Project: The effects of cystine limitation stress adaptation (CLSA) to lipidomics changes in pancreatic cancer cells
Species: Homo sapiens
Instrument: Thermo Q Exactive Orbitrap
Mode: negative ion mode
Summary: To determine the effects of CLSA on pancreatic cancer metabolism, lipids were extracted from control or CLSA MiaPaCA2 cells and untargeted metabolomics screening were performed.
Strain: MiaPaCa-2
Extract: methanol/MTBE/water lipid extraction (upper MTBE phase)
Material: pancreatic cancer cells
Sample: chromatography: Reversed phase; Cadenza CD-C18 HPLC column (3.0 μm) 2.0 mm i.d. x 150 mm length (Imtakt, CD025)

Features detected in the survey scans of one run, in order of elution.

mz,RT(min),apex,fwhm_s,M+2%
447.150,15.46,5.8e4,24,-
705.523,15.52,4.8e5,12,-
548.408,15.52,2.1e5,12,-
748.520,15.52,1.7e5,30,-
454.194,15.52,1.1e5,12,-
595.298,15.52,1.0e5,73,-
551.271,15.52,8.3e4,51,-
496.204,15.52,8.0e4,25,-
611.295,15.52,7.8e4,55,-
510.220,15.52,7.8e4,35,-
493.193,15.52,7.4e4,87,-
515.213,15.52,7.2e4,20,-
551.234,15.52,7.1e4,35,-
364.125,15.52,7.0e4,30,-
304.112,15.52,6.4e4,62,-
501.036,15.52,6.1e4,41,-
367.265,15.52,5.4e4,18,-
144.993,15.57,3.9e5,114,-
905.525,15.57,3.7e5,19,-
159.977,15.57,2.8e5,15,-
784.497,15.57,2.7e5,12,-
220.969,15.57,2.6e5,15,-
384.936,15.57,2.5e5,172,-
257.939,15.57,2.5e5,54,-
452.178,15.57,2.1e5,17,-
411.385,15.57,2.1e5,19,-
779.478,15.57,2.0e5,13,-
209.005,15.57,1.8e5,193,-
782.539,15.57,1.7e5,48,-
758.539,15.57,1.7e5,22,-
830.501,15.57,1.7e5,12,-
393.178,15.57,1.7e5,24,-
780.522,15.57,1.6e5,24,-
189.041,15.57,1.6e5,15,-
321.156,15.57,1.5e5,24,-
497.422,15.57,1.5e5,43,-
746.501,15.57,1.5e5,15,-
452.923,15.57,1.4e5,83,-
419.156,15.57,1.3e5,24,-
375.130,15.57,1.2e5,46,-
350.110,15.57,1.2e5,19,-
766.544,15.57,1.2e5,21,-
223.020,15.57,1.2e5,24,-
231.051,15.57,1.2e5,19,-
410.168,15.57,1.2e5,13,-
230.956,15.57,1.2e5,31,-
547.239,15.57,1.2e5,37,-
567.267,15.57,1.1e5,21,-
423.328,15.57,1.1e5,17,-
521.224,15.57,1.1e5,21,-
213.016,15.57,1.1e5,25,-
563.272,15.57,1.1e5,26,-
565.252,15.57,1.1e5,27,-
436.182,15.57,1.1e5,33,-
517.229,15.57,9.9e4,71,-
621.280,15.57,9.8e4,17,-
204.957,15.57,9.6e4,21,-
380.157,15.57,9.4e4,15,-
156.982,15.57,8.8e4,33,-
607.299,15.57,8.7e4,21,-
609.280,15.57,8.7e4,15,-
227.054,15.57,8.5e4,32,-
394.136,15.57,8.2e4,35,-
409.312,15.57,8.0e4,18,-
464.178,15.57,8.0e4,24,-
271.155,15.57,6.5e4,46,-
526.215,15.57,5.5e4,35,-
299.187,15.57,5.0e4,48,-
495.209,15.57,5.0e4,32,-
408.151,15.63,1.7e5,24,-
378.141,15.63,1.4e5,27,-
533.260,15.63,9.9e4,62,-
396.152,15.63,9.5e4,24,-
259.936,15.63,9.2e4,21,-
527.468,15.63,9.1e4,29,-
577.251,15.63,8.6e4,35,-
440.178,15.63,8.4e4,13,-
352.126,15.63,8.3e4,19,-
501.234,15.63,8.3e4,37,-
260.999,15.63,7.1e4,19,-
271.001,15.63,6.7e4,29,-
211.062,15.63,6.3e4,29,-
344.980,15.68,1.3e5,238,-
168.990,15.68,6.7e4,21,-
605.245,15.68,5.7e4,39,-
212.980,15.68,5.3e4,39,-
756.524,15.72,3.1e5,14,-
931.539,15.72,2.3e5,11,-
731.538,15.72,1.5e5,17,-
199.135,15.72,8.8e4,62,-
383.317,15.77,1.5e5,20,-
402.007,15.77,7.7e4,65,-
233.067,15.77,5.8e4,48,-
734.479,15.81,6.0e5,14,-
522.393,15.81,1.2e5,9,-
505.192,15.81,8.6e4,39,-
211.135,15.81,7.6e4,100,-
159.008,15.81,6.7e4,59,-
341.125,15.81,6.7e4,38,-
531.207,15.81,6.6e4,102,-
